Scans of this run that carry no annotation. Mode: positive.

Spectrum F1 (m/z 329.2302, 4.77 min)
98.983 19
105.033 10
116.994 4
119.050 9
121.098 4
125.058 3
129.070 4
130.994 4
147.042 8
149.059 80
150.065 7
174.992 7
176.983 6
179.108 3
188.037 5
191.150 4
197.013 6
213.150 4
218.204 4
222.995 4
229.077 8
233.081 3
243.151 5
254.076 4
262.164 5
263.088 4
264.169 4
271.091 5
278.966 3
289.085 4
293.226 6
311.196 7
311.221 7
314.177 3
321.118 7
329.229 100

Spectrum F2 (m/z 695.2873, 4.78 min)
131.037 7
133.080 5
135.110 6
149.059 7
155.080 6
172.101 6
173.136 8
175.068 6
184.121 6
253.166 6
313.183 11
333.151 6
337.101 7
338.080 6
349.200 6
351.210 6
364.130 6
365.137 14
368.147 6
381.266 6
388.170 6
395.185 9
399.009 8
453.196 7
469.064 8
498.736 6
515.229 9
516.237 6
537.004 6
575.241 20
576.216 7
576.246 7
577.243 6
635.266 33
636.278 16
695.282 100

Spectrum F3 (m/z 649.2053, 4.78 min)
335.090 24
335.221 4
336.092 4
337.105 100
338.107 17

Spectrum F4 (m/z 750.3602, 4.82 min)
95.047 11
125.092 8
129.070 22
133.102 8
135.079 12
149.102 10
161.096 10
167.081 15
168.098 8
171.120 10
194.102 10
195.120 37
199.122 11
209.130 14
211.143 12
212.150 10
223.126 10
253.157 58
254.158 10
271.170 10
302.005 9
313.180 47
314.190 15
395.183 21
433.229 9
455.212 18
465.024 10
515.219 15
516.235 9
575.247 11
613.289 18
635.263 23
673.309 9
674.321 12
695.293 100
750.369 13

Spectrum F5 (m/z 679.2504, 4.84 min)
249.199 4
255.142 3
261.113 4
306.179 4
335.216 5
337.104 54
338.109 9
349.203 4
359.231 3
365.065 7
365.135 100
366.135 13

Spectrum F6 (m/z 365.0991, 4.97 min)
102.058 1
105.069 1
107.046 1
111.043 1
123.003 1
125.057 2
127.111 2
131.000 1
133.082 1
136.074 1
149.019 1
149.059 1
151.113 1
164.071 1
185.114 1
197.017 1
198.111 1
212.098 1
215.094 1
222.969 1
244.098 2
251.041 2
252.037 1
261.137 1
261.190 1
277.102 1
277.189 1
286.070 1
301.028 1
307.154 1
319.121 1
323.078 1
336.128 1
348.223 2
363.213 1
365.102 100

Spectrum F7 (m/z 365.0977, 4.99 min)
81.059 2
83.009 1
123.036 1
129.089 2
147.117 2
150.921 2
151.093 2
155.081 2
157.999 1
181.046 2
182.053 2
191.024 2
191.139 1
197.011 2
198.772 2
199.072 2
202.122 1
205.172 2
227.117 2
230.149 2
231.134 2
243.093 2
258.100 2
261.154 2
265.132 2
287.207 2
299.186 2
310.199 3
334.679 2
346.831 2
347.217 2
349.201 2
350.049 2
363.161 3
363.250 3
365.103 100

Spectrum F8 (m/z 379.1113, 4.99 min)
81.033 6
85.096 7
105.052 9
135.043 7
137.049 6
145.066 7
152.995 8
153.021 6
153.128 6
163.075 7
170.987 6
175.140 7
191.148 9
193.092 8
195.122 12
209.113 6
230.992 7
231.140 6
244.064 15
248.202 7
249.047 7
272.123 9
279.091 7
279.234 7
289.078 10
297.043 7
307.696 8
310.677 7
314.678 7
319.208 10
348.146 10
363.207 13
365.154 10
369.720 7
377.282 6
379.116 100

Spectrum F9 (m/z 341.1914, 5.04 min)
77.039 7
95.016 6
99.081 4
105.032 22
110.962 5
114.994 4
117.056 5
119.046 6
122.071 6
139.034 5
160.990 5
163.075 100
164.079 10
167.107 5
169.114 5
179.006 6
193.119 6
197.010 11
209.012 6
219.050 5
227.131 5
244.047 5
252.193 5
254.940 6
278.183 7
279.170 5
282.873 5
284.021 5
297.196 5
300.985 5
322.682 7
323.169 6
339.009 7
339.118 14
339.160 17
341.191 66

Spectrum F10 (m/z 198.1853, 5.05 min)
98.982 7
99.036 6
105.032 8
119.083 11
120.084 10
131.054 8
140.059 10
150.040 5
179.109 6
187.027 9
190.963 7
191.018 6
198.187 100

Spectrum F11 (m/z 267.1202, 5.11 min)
81.069 9
95.085 9
101.057 8
123.112 8
143.034 7
152.062 5
172.098 4
175.021 7
179.003 8
181.033 7
196.994 6
197.009 7
206.008 8
211.058 4
221.191 6
230.990 5
238.088 11
238.146 6
242.964 10
248.127 9
248.200 12
249.151 6
250.148 7
250.179 5
253.267 5
258.136 13
267.117 100

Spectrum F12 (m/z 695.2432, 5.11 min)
335.218 6
337.106 17
381.130 100
382.132 16
383.133 5
693.436 3

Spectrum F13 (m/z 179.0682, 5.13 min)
117.003 10
121.028 59
145.036 5
149.059 7
154.945 5
172.956 6
173.046 6
179.069 100

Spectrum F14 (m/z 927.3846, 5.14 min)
163.076 2
167.083 4
169.097 3
193.103 3
221.130 3
225.126 2
247.149 3
251.146 2
263.179 3
305.191 5
365.211 4
425.234 2
434.937 2
507.236 2
567.253 4
568.250 2
627.271 5
677.980 3
678.985 4
687.303 7
688.319 3
747.311 6
748.326 3
790.997 4
807.354 4
808.373 3
867.280 2
867.362 20
868.370 14
869.367 4
922.936 3
923.014 41
923.446 2
924.017 12
925.009 2
927.383 100

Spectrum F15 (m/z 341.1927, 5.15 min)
105.013 3
105.033 18
109.088 2
111.079 2
121.096 2
129.089 2
133.099 2
135.119 4
143.085 2
145.062 3
151.113 2
152.102 2
163.074 51
163.113 3
164.079 5
169.033 2
193.123 4
201.113 3
209.093 2
213.068 2
215.020 2
226.097 3
236.085 2
249.183 2
253.099 3
260.989 4
287.003 4
303.177 2
305.025 2
307.240 3
315.196 2
318.886 2
325.265 3
339.109 20
339.260 6
341.192 100

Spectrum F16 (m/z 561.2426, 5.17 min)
98.971 4
117.057 4
155.089 4
160.996 4
182.041 4
187.050 13
187.111 4
194.106 4
195.115 5
209.121 4
221.094 5
221.139 4
237.145 4
281.151 4
319.663 4
321.108 12
324.149 5
335.212 4
337.103 11
362.701 5
381.184 11
382.183 4
385.144 6
441.197 11
442.202 5
477.918 8
479.305 4
490.326 4
499.110 4
501.220 22
502.224 5
519.236 4
541.366 5
548.584 6
549.309 6
561.244 100

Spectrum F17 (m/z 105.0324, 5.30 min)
77.037 11
95.048 11
105.033 100

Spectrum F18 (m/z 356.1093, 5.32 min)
105.033 18
149.059 100
160.990 3
179.000 3
311.081 4
356.109 35

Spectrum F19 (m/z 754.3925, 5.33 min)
268.264 5
299.258 64
300.261 13
337.104 11
379.224 5
422.265 10
440.277 100
441.210 20
441.281 26
442.215 5
442.279 4

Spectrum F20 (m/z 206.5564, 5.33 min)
77.035 5
83.060 12
105.033 100
105.070 4
106.035 5
117.003 4
125.087 4
126.981 4
148.085 9
150.981 4
151.073 5
160.991 12
165.118 4
166.105 4
177.055 3
178.114 6
178.999 10
195.054 8
196.122 5
196.988 3
197.012 26
198.054 4
204.055 7

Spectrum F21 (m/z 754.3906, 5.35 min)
149.057 5
268.264 5
299.257 45
300.259 7
337.108 8
379.224 4
422.269 8
423.271 5
440.177 3
440.277 100
441.212 12
441.280 20

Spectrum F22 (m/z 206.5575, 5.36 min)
83.061 3
105.032 100
106.037 12
124.086 11
132.975 5
145.099 4
148.089 3
149.091 3
150.983 10
160.990 7
165.112 13
166.044 5
168.993 3
176.997 3
179.002 21
182.122 4
186.037 4
187.100 3
189.131 3
194.123 5
195.048 14
196.127 6
197.011 24
202.015 4
204.059 4

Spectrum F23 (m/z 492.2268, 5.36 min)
105.032 8
149.059 20
179.001 4
197.011 4
215.022 4
334.096 100
335.099 10
336.098 3
475.105 8

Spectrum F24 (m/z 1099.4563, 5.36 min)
155.086 2
167.082 2
181.104 3
183.120 2
191.111 2
193.097 2
205.100 2
207.121 3
219.116 2
221.131 3
231.113 2
357.218 3
417.242 6
477.259 3
521.278 2
537.280 4
559.260 2
597.304 2
619.294 4
620.287 2
680.326 2
739.331 2
740.328 3
799.357 4
859.369 5
919.383 4
920.388 4
921.395 3
939.445 2
979.410 7
980.424 4
981.432 2
1039.432 10
1040.432 7
1095.499 2
1099.457 100

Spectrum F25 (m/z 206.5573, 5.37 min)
93.068 4
95.048 12
105.033 100
106.030 6
117.001 6
121.092 5
124.088 7
125.068 7
126.106 6
134.989 5
148.064 6
148.083 10
160.989 19
165.112 19
165.992 5
178.998 13
182.014 5
189.049 4
191.060 6
195.050 16
197.011 49
198.011 6
204.051 10

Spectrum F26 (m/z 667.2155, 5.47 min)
233.077 3
337.105 100
338.107 15
339.107 4
339.251 15
351.209 4
353.097 10
355.213 7
373.226 14
391.239 5

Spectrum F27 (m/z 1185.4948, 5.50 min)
155.079 2
165.064 1
171.114 2
179.090 2
181.101 1
183.114 1
197.133 1
209.140 1
267.047 1
444.260 2
504.285 2
541.253 1
563.296 1
623.334 1
645.297 1
683.351 1
705.334 2
825.365 2
877.758 1
885.456 1
945.403 3
946.416 1
947.409 2
1005.423 3
1006.436 3
1007.424 1
1065.448 10
1066.470 5
1067.454 2
1125.477 8
1126.474 5
1127.494 1
1181.529 2
1181.568 1
1182.558 2
1185.495 100

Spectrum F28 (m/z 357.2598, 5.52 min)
105.032 2
123.040 3
125.095 2
128.987 3
149.063 2
152.078 2
163.073 10
164.906 2
166.091 2
169.055 3
173.130 2
174.067 3
179.034 29
180.035 4
183.069 2
190.036 2
201.140 2
239.007 3
240.095 3
269.064 4
292.112 2
292.147 3
298.280 2
299.091 6
300.100 2
302.991 2
323.271 2
328.808 3
333.120 3
338.266 2
350.401 2
351.085 2
355.111 3
355.151 3
355.275 4
357.263 100

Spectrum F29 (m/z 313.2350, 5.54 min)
105.032 11
149.059 100
150.062 6
293.210 14
294.213 4
313.234 59

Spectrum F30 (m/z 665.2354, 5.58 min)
337.104 53
338.108 9
351.120 100
352.124 20

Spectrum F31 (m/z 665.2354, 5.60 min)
335.125 3
337.104 79
338.108 15
351.121 100
352.123 26

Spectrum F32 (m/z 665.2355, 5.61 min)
335.125 5
337.104 81
338.105 18
351.119 100
352.122 19
353.125 3
663.434 3

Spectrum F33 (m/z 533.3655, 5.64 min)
81.043 2
105.032 7
109.021 2
121.061 3
122.057 3
136.053 2
149.059 62
150.056 4
155.102 4
163.072 3
165.054 2
177.110 2
193.084 16
201.088 2
205.155 2
219.134 2
233.077 2
261.110 3
299.258 4
307.080 3
307.120 13
308.126 5
324.701 2
331.039 2
351.148 5
363.671 2
387.206 2
417.125 2
433.249 3
508.167 2
517.201 3
518.300 2
530.363 2
530.406 2
531.359 11
533.368 100

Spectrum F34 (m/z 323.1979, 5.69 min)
109.004 5
136.999 100
155.010 20
193.064 11
211.072 33
249.124 4
267.135 26
268.137 4
323.198 27

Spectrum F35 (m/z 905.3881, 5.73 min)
107.090 6
120.087 5
144.091 5
195.121 6
209.131 13
210.972 5
231.060 6
235.145 6
284.046 5
291.107 8
299.260 5
308.134 5
317.246 5
404.246 5
440.272 5
468.053 6
485.234 7
505.865 4
551.164 5
563.369 6
577.310 5
580.353 4
605.257 4
605.295 6
606.296 6
609.287 5
657.211 4
665.326 5
688.855 5
701.176 5
785.349 7
786.356 6
807.912 5
833.430 5
845.379 13
905.392 100

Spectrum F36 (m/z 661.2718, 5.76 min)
89.056 5
127.112 5
205.003 4
227.129 4
235.027 4
262.118 5
286.078 4
291.061 4
291.090 9
303.175 4
313.002 4
337.104 65
338.114 6
339.104 5
345.190 11
346.297 5
347.160 100
347.227 5
348.154 13
349.230 4
353.202 5
353.233 5
357.161 4
357.685 4
365.130 6
431.110 4
550.445 5
555.271 4
620.740 4
627.244 4
655.801 4
658.361 5
658.412 4
659.367 4
659.414 7
659.487 5

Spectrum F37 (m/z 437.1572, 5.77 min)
81.063 5
85.102 5
118.072 7
123.057 6
123.116 6
133.082 6
185.050 5
189.106 5
197.021 5
219.148 5
219.181 7
233.083 5
240.118 5
255.186 6
278.078 6
281.101 5
283.243 5
321.155 5
334.088 10
334.156 8
334.235 5
354.145 5
355.218 6
366.743 7
371.215 5
391.100 8
392.820 6
399.092 5
420.287 5
421.314 5
423.319 6
435.171 7
435.278 10
435.313 6
435.341 6
437.156 100

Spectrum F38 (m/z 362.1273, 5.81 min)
105.032 25
163.074 100
164.079 13
362.128 22

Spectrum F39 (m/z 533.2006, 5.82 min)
105.033 14
163.074 13
179.001 3
197.013 3
362.127 100
363.130 11
503.138 19
504.142 7

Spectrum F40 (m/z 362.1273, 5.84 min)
105.032 26
106.036 3
163.075 100
164.079 12
362.129 12

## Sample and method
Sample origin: Homo sapiens
MS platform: maXis
Preparation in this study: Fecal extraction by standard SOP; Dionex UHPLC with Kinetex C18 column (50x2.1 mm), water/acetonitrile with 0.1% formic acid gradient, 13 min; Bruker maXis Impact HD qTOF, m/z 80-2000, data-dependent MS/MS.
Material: feces
Dataset: Danone fermentation study
MassIVE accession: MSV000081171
